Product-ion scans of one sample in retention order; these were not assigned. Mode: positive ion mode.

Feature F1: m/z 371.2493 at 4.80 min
98.0580 4
118.0843 26
139.0854 4
154.0929 5
156.0888 6
157.0980 9
173.0853 4
174.9943 4
177.0366 4
178.0344 4
179.1231 4
181.0430 6
181.1395 4
185.0941 64
186.0981 9
194.1309 20
195.1072 19
209.0876 4
237.1366 6
246.0737 5
254.1612 100
255.1606 17
258.0474 6
269.1413 4
271.0263 6
291.2257 4
318.1082 4
325.0975 4

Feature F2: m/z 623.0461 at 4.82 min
269.9363 6
289.9421 8
290.9244 5
329.9604 5
331.9532 11
351.9599 9
353.9517 6
393.9708 23
413.9749 14
415.9714 15
455.9860 21
457.9801 5
475.9921 22
477.9884 36
540.0037 100
541.0064 14
558.0143 31

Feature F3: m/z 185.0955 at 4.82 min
96.0406 14
97.0398 12
105.9626 12
111.0904 51
112.9894 17
114.0560 100
126.0551 12
139.0833 15
140.0712 12
141.1007 20
142.0555 12
151.0517 13
157.0963 43
168.0635 19
170.0669 24
183.0731 44

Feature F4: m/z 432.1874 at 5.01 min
134.0526 5
136.9309 6
147.0788 10
154.9448 5
158.9250 5
171.0475 5
189.0845 9
190.0896 5
215.0647 6
234.9097 25
238.9100 5
245.0720 5
252.9165 35
257.0412 5
260.1970 6
262.0939 6
270.9294 100
272.9317 5
274.9213 6
288.9416 19
293.9583 6
300.0803 6
313.2147 6
336.0667 5
350.8983 19
366.0997 5
384.6680 5
398.1476 5

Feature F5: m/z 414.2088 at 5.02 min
105.0358 7
120.9661 100
125.0218 5
138.9776 12
149.0574 10
155.0755 8
171.0806 5
212.0919 5
218.9386 17
237.9465 6
238.9324 5
239.0094 6
241.1203 5
244.1291 7
254.9524 9
256.1298 5
256.9387 19
257.1087 6
293.0255 6
300.8873 14
301.1544 6
318.9039 11
334.9175 8
336.9025 8
337.1124 8
374.1316 5
380.1609 6
396.8091 7

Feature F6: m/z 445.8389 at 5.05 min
98.9830 5
152.0503 5
159.0887 5
170.1495 5
190.9588 11
196.1137 6
199.0701 7
217.0843 10
235.1244 6
245.1198 6
249.8762 56
250.8790 16
252.9007 5
252.9246 6
266.8960 7
267.8835 43
268.8895 17
270.9280 20
283.9080 5
284.9016 7
285.8956 100
286.8925 9
288.9007 9
314.1312 6
332.0864 5
347.3752 5
347.8634 6
365.8629 14

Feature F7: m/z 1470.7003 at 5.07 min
98.9846 11
196.9609 73
294.9376 73
392.9156 100
394.9129 5
461.0840 4
490.8893 85
491.8956 3
495.0264 4
588.8681 50
590.8882 3
686.8452 43
784.8264 21
788.3201 3
882.8028 12
980.7862 9
1078.7479 7

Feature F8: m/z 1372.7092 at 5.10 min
196.9600 74
294.9376 79
296.9405 7
392.9143 100
394.9095 3
490.8942 41
491.8990 3
588.8707 50
590.8730 4
686.8396 20
784.8136 11
785.6767 3
882.7706 4
882.8037 5

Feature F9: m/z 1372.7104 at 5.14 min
98.9876 5
196.9609 69
294.9396 68
296.9488 4
392.9172 100
394.9167 4
490.8923 58
588.8671 45
686.7872 3
686.8410 16
784.8246 9
882.7811 4
980.7753 4

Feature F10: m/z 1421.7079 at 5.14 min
196.9612 100
294.9379 77
392.9118 61
490.8922 63
588.8688 43
641.7787 5
686.8411 39
784.8167 19
882.8010 12
980.7523 10
1078.7614 6
1176.7175 3

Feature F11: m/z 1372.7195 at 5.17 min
98.9828 4
196.9615 85
198.9624 3
201.0856 6
294.9379 100
392.9185 82
394.9364 3
490.8909 62
492.9045 5
588.8729 41
686.8470 13
784.8317 6
882.7948 9
980.7780 3

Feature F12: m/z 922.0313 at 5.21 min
120.9667 6
234.0845 6
249.0072 10
331.1689 6
332.8811 15
332.9613 7
336.8601 8
350.8973 64
352.9024 7
368.9154 9
384.1909 7
430.8696 100
434.8871 12
436.0037 7
448.8724 12
452.9830 7
528.8220 6
574.3445 9
644.7859 7

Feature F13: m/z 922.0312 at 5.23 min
184.0834 10
225.0242 8
234.0890 10
234.1823 9
277.9543 13
325.1164 7
332.8594 11
350.8953 66
368.9111 13
416.8638 23
430.8603 100
432.8640 11
438.8456 9
439.8374 8
445.8152 8
448.8575 14
528.8397 22
573.2610 12
677.9871 8
713.1666 7

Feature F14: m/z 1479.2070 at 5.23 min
98.9850 7
116.0131 8
196.9597 100
212.1037 9
218.9478 5
294.9379 74
295.9449 6
311.9549 7
392.9124 48
393.9144 7
409.9483 8
414.8899 6
490.8913 27
588.8644 8
605.8934 10
610.8594 14
686.8367 14
703.8682 7
708.8209 6
801.8568 5
806.8030 6
882.8033 10
890.6488 6
899.8420 5
980.7831 6
997.7897 8
1078.7871 6
1100.7294 7

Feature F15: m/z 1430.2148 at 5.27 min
196.9599 100
213.1091 5
251.1520 6
294.9375 74
311.9565 5
392.9142 34
409.9388 5
414.8933 5
477.8573 5
490.8953 27
507.9167 19
512.8784 5
588.8604 20
605.8914 15
610.8525 11
641.7175 5
644.7942 5
648.8044 7
686.8265 10
686.8670 7
739.7781 5
801.8412 8
806.8031 9
882.8394 7
887.0074 5
899.8283 6
997.8024 15
1078.7440 6

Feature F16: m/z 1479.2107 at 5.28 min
196.9600 100
212.1026 9
294.9395 99
295.9402 6
311.9618 6
392.9149 69
409.9356 8
414.8924 12
490.8892 29
492.8921 6
507.9190 21
512.8965 5
588.8633 13
605.9054 9
638.6213 5
686.8477 13
703.8815 12
708.8337 8
801.8337 6
801.8735 8
882.7729 5
882.8205 7
890.6476 7
899.8195 5
997.7908 12
1002.7671 6
1095.7634 6
1193.7371 5

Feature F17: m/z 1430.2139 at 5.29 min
98.9854 5
196.9610 71
212.1025 5
294.9393 100
311.9653 7
392.9142 68
414.8977 8
430.8510 4
490.8868 23
507.9101 6
577.7112 4
588.8694 32
605.8934 19
610.8513 4
612.8108 6
686.8569 25
703.8629 9
708.8427 8
784.8123 6
801.8438 12
806.8026 13
882.7968 7
900.8006 6
904.7779 7
1002.7453 6
1095.7614 5
1146.2156 5
1193.7416 5

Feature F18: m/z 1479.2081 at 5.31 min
196.9610 98
218.9442 9
294.9370 100
392.9126 63
414.8935 12
490.8921 32
507.9155 14
588.8690 41
595.1741 7
605.8916 13
610.8544 8
686.8312 20
703.8677 13
708.8320 16
784.8433 9
801.8586 11
806.8203 12
899.8157 8
899.8677 8
901.8074 10
904.7811 17
980.7889 11
997.8045 21
1002.7292 11
1004.7201 10
1095.7413 14
1176.7396 8
1291.7205 7

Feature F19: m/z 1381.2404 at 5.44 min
116.0074 6
196.9607 100
294.9425 45
311.9556 8
325.1159 7
392.9145 29
394.9260 7
409.9413 11
411.9546 6
443.1427 5
490.8912 26
497.2142 6
507.9179 13
549.6890 7
588.8591 22
605.9031 14
610.8066 5
686.8529 12
703.8828 12
708.8152 12
709.8144 6
774.9251 5
784.8158 9
882.7989 16
890.6543 6
899.8282 5
904.7646 12
1095.7654 7

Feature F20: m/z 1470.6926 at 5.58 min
185.0909 4
196.9613 87
283.0685 3
294.9381 93
392.9146 100
392.9930 5
414.8963 5
490.8914 66
492.9020 3
512.8630 4
560.6974 3
588.8728 41
641.5556 4
686.7673 4
686.8358 23
784.8223 23
785.6151 5
823.0463 4
870.9335 3
882.7915 5
980.7671 4
980.8383 3
1078.7714 5

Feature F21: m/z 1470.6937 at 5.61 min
98.9852 8
185.0916 11
196.9597 87
198.9603 7
294.9374 100
392.9160 84
393.9333 5
394.9197 7
450.9913 6
490.8919 91
492.8940 5
588.8689 82
588.9349 5
589.8696 6
590.8955 12
595.9677 5
686.7494 4
686.8467 37
696.9462 6
737.6778 5
784.8209 39
786.6855 4
882.7932 21
926.7581 4
1078.5541 6
1078.7390 7
1176.7144 5
1274.2444 5

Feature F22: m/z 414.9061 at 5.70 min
105.0348 5
120.9663 100
138.9739 7
146.9235 4
149.0603 14
153.0647 4
173.0538 4
178.0761 4
218.9454 12
254.9491 6
255.9516 3
256.9381 6
318.8905 5
318.9273 3
335.8551 4
336.9139 10
352.1595 4

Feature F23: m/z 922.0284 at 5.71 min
115.0350 10
142.9359 6
218.9428 8
234.9239 9
270.9286 9
332.8893 14
350.8936 79
356.8255 8
368.9106 8
416.8604 20
430.8643 100
432.8637 8
434.8588 12
448.1271 15
448.8684 13
478.7517 10
526.0267 9
527.7403 8
528.8542 10
585.1542 7
610.1850 8
789.9836 13

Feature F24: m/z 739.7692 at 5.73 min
249.8794 5
285.8951 10
345.8529 4
347.8498 44
348.8529 4
350.8958 5
363.8593 5
365.8595 100
366.8624 8
367.8573 3
368.8584 3
443.8422 4
445.8273 57
447.8296 3

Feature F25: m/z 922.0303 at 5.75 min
98.9858 12
136.9389 10
332.8776 27
338.9057 25
350.8977 100
405.9519 10
416.8720 24
419.8213 11
430.7424 19
430.8589 100
430.9907 13
432.2434 10
435.9809 10
482.2059 11
489.0883 11
514.8470 10
528.8270 36
565.9451 10
568.2733 11
677.9623 10

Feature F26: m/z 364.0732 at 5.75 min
98.9843 7
99.0716 5
102.0270 6
109.0463 6
110.0345 12
126.0525 5
127.0807 6
135.0313 12
152.0562 100
153.0569 12
154.0603 5
159.0756 5
165.1149 5
167.0805 7
204.0848 6
216.0907 7
216.8947 6
218.0728 4
230.1413 5
245.8781 6
247.8694 8
249.8725 13
267.8838 24
268.9015 6
283.9017 7
285.8951 63
347.8538 5

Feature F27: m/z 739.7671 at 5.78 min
249.8743 3
267.8855 5
285.8992 3
347.8475 36
348.8572 9
350.8584 5
363.8659 15
365.8608 100
366.8726 5
367.8743 3
368.8744 4
386.1876 3
443.8300 7
445.7175 3
445.7781 4
445.8260 92
446.8356 5

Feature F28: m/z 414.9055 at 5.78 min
98.9779 4
105.0270 5
120.9654 100
149.0582 9
150.0603 4
218.9387 8
227.0986 3
231.1448 4
236.9439 3
238.9280 6
254.9471 12
256.9430 21
258.9466 3
286.1301 3
300.8860 3
314.0839 6
318.8976 8
336.9022 8
347.2135 4

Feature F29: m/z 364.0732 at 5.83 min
110.0733 6
135.0275 3
152.0559 100
153.0414 12
153.0630 18
174.0763 4
204.0793 4
210.1105 3
230.1502 5
231.8595 5
243.1810 3
249.0855 4
249.8763 18
250.8690 3
267.8834 36
281.1523 3
283.9012 5
285.8914 47

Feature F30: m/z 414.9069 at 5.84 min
99.0450 7
105.0375 8
110.0730 4
120.0120 5
120.9661 100
127.0889 7
132.0723 5
134.0267 4
136.0950 5
138.9844 5
147.0788 4
149.0591 11
154.0559 4
155.0841 6
162.0574 4
202.0610 4
218.9436 14
220.9375 4
221.0919 4
236.9414 4
254.9474 6
256.9418 17
258.0995 4
300.8991 6
318.8940 13
322.8201 5
336.9072 11
368.1581 4

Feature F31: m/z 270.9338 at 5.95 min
109.0263 6
114.0532 5
118.9205 8
125.1010 7
136.9310 71
138.9357 5
154.0493 4
154.9408 20
165.1052 5
172.9519 53
188.0958 8
190.9632 100
195.9075 5
208.9744 15
210.9428 5
212.9093 4
216.9025 7
234.9077 18
247.0663 4
250.8748 10
252.9154 29
256.0667 5
256.9094 6
261.1329 5
268.9008 5
269.1779 5

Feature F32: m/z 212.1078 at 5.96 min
96.0998 4
98.0578 4
122.0682 4
125.0706 100
126.0715 8
148.9373 3
150.9577 3
153.0615 11
166.9454 4
170.0717 4
170.9087 3
195.0769 17
196.0777 4
202.9705 5
203.9673 3

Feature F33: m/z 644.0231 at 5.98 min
234.0138 5
249.0146 4
267.8828 20
268.8948 10
270.8961 8
272.8880 8
285.8919 30
286.8942 4
288.8972 18
342.1351 3
347.8501 58
348.0225 11
348.8604 11
350.8596 9
365.8600 100
366.0293 5
366.8535 4
367.8605 4
367.8930 4
368.8733 12
370.8638 13
371.8826 5
435.9398 5
445.8261 21
447.8187 4
448.7075 6
627.2606 5
644.0281 9

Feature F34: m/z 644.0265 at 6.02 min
170.0464 6
244.0924 8
249.8760 7
252.8754 6
267.8708 9
268.8806 6
270.8896 11
285.8920 28
286.8960 6
288.8988 10
305.9707 6
329.8489 6
347.8479 43
348.8525 10
349.8672 8
350.8558 7
365.8581 100
365.9149 6
366.0244 9
368.8793 8
397.1339 7
440.1783 12
445.8265 39
450.0676 6
462.2669 6
545.2339 10
598.5724 8
644.0289 11

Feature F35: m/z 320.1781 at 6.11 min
98.0617 4
107.0486 5
110.0741 5
131.0531 5
136.0777 10
137.1122 5
168.1008 5
173.0844 5
180.0758 6
198.0794 6
209.1307 4
213.1186 6
216.1043 5
219.0679 6
220.0750 4
232.0739 5
232.1414 8
233.1294 40
241.0884 5
241.8728 6
254.1293 5
259.1323 4
261.1252 100
262.1227 8
267.1117 4
272.8619 4
285.2039 6
303.1464 6

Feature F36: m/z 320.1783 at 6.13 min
99.0681 4
136.0767 22
155.0824 5
157.1087 3
163.0873 7
186.0948 3
188.1040 11
216.0986 17
233.1253 29
234.1266 12
236.1150 3
260.1364 5
261.1218 100
262.1275 6
278.1498 5
308.0715 3

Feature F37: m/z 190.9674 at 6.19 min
118.9213 43
120.9286 15
128.9576 15
136.9312 100
154.9432 50
154.9706 10
172.9515 76
173.0228 10
174.8780 10
177.0760 12

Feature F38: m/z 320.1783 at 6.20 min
98.0615 9
107.0497 8
134.0597 3
136.0733 9
137.0715 5
155.0802 9
186.0910 4
188.1097 8
216.1012 12
233.1295 32
234.1335 7
260.1427 3
261.1246 100
262.1251 14
303.1522 4

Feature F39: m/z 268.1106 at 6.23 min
100.0374 3
110.0710 3
121.0615 4
136.0621 100
136.9323 4
137.0617 6
137.0866 4
147.0688 4
152.0511 4
153.0443 3
154.9337 4
172.9575 4
190.1575 5
190.9626 12
208.9744 7
232.9328 3

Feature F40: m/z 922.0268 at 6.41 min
127.0351 6
152.0596 7
158.0258 10
166.0291 6
227.1050 7
244.1302 6
268.0508 8
302.1760 9
364.0602 7
412.0957 7
420.1683 7
428.9268 6
473.0970 11
528.5391 6
542.1177 10
548.8030 7
607.8375 7
626.8472 6
629.8829 6
631.3597 6
825.6213 6
844.7706 6
922.0166 100

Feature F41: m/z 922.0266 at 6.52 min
152.0539 52
184.0389 32
348.9563 38
364.0747 100
366.1483 29
520.2191 26
620.2936 29
640.9481 38
869.7258 36
917.9885 26

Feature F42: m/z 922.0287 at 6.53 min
142.0310 40
152.0540 100
283.1237 34
306.0799 29
326.1175 30
359.2858 27
364.0558 47
406.9243 33
428.9092 31
430.0171 27
530.8436 28
532.7114 27
626.1096 29
628.8657 35
655.3240 39
829.6330 39
842.1625 29
896.1655 39

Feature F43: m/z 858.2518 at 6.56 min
152.0560 11
184.0393 16
232.0437 7
250.0484 26
263.0341 8
268.0564 25
286.0678 100
287.0695 15
288.0709 7
299.0479 16
317.0632 11
412.0988 8
430.1093 14
448.1217 36
606.1552 10
607.1559 8
610.1669 24
611.1777 12
687.1804 29
687.6627 11
746.1730 7
764.1809 27
768.1934 7
768.6992 7
769.1932 10
772.2269 18
849.2235 12
849.7239 7

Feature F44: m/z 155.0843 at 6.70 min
98.0591 7
98.9439 4
99.0909 7
100.0967 6
107.9528 4
108.0381 4
110.0631 6
114.0444 3
127.0866 61
128.0784 3
129.0890 5
155.0817 100

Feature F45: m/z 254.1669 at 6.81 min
98.0593 5
99.0929 3
109.0770 3
125.0715 4
127.0850 5
132.1032 4
140.0773 4
147.0395 3
155.0810 92
156.0824 8
167.1190 21
168.1204 6
179.0734 4
193.0980 3
195.1137 100
195.2094 3
196.1149 22
203.0827 3
209.0929 3
212.1470 5
229.1579 3
254.1653 20

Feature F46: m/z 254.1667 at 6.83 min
98.0622 4
125.0698 11
127.0853 4
154.0703 4
155.0818 51
156.0806 3
167.1187 16
194.1241 8
195.1124 100
196.1166 17

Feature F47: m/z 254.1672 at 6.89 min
98.0583 5
125.0712 11
155.0831 10
167.1171 22
194.1284 8
195.1131 100
196.1159 15

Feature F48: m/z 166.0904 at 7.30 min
103.0530 84
104.0571 24
118.0641 5
119.0711 11
120.0801 100
121.0847 22
139.1293 8
151.0261 7

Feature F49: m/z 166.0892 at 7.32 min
103.0524 60
104.0599 6
107.0509 5
118.0662 6
119.0718 9
119.8415 4
120.0800 100
121.0831 17
122.0624 6
125.0811 4
133.0152 3
149.0406 4
150.1304 4
151.0149 3

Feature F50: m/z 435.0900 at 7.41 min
133.0609 5
143.0820 7
144.9594 7
152.9888 7
159.0723 5
163.1116 5
170.9939 24
173.1220 6
186.1106 6
189.0069 43
190.0097 9
191.0101 5
196.0475 5
207.0179 100
208.0155 6
212.1006 5
225.0363 15
228.0639 5
300.9070 5
303.0470 25
303.0973 8
304.0329 6
321.0476 41
353.0645 5
358.9884 6
374.7121 5
394.1248 5
395.2014 5

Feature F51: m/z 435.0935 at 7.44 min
105.0707 4
139.0940 4
148.0427 3
152.9962 5
170.9970 32
173.0540 4
174.0974 5
185.0937 5
189.0065 30
189.0866 5
190.0106 5
206.0776 4
207.0198 100
207.0813 3
208.0062 5
209.0266 6
225.0340 7
238.1618 3
242.0249 4
255.1012 4
276.0476 5
285.0258 8
290.1524 3
303.0386 28
309.1127 4
321.0413 16
322.0781 3
422.9080 3

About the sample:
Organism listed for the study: Colostethus panamansis
Instrument: maXis
Sample: medium: R2A broth; setting: ventral skin; extract: ethyl acetate
Dataset: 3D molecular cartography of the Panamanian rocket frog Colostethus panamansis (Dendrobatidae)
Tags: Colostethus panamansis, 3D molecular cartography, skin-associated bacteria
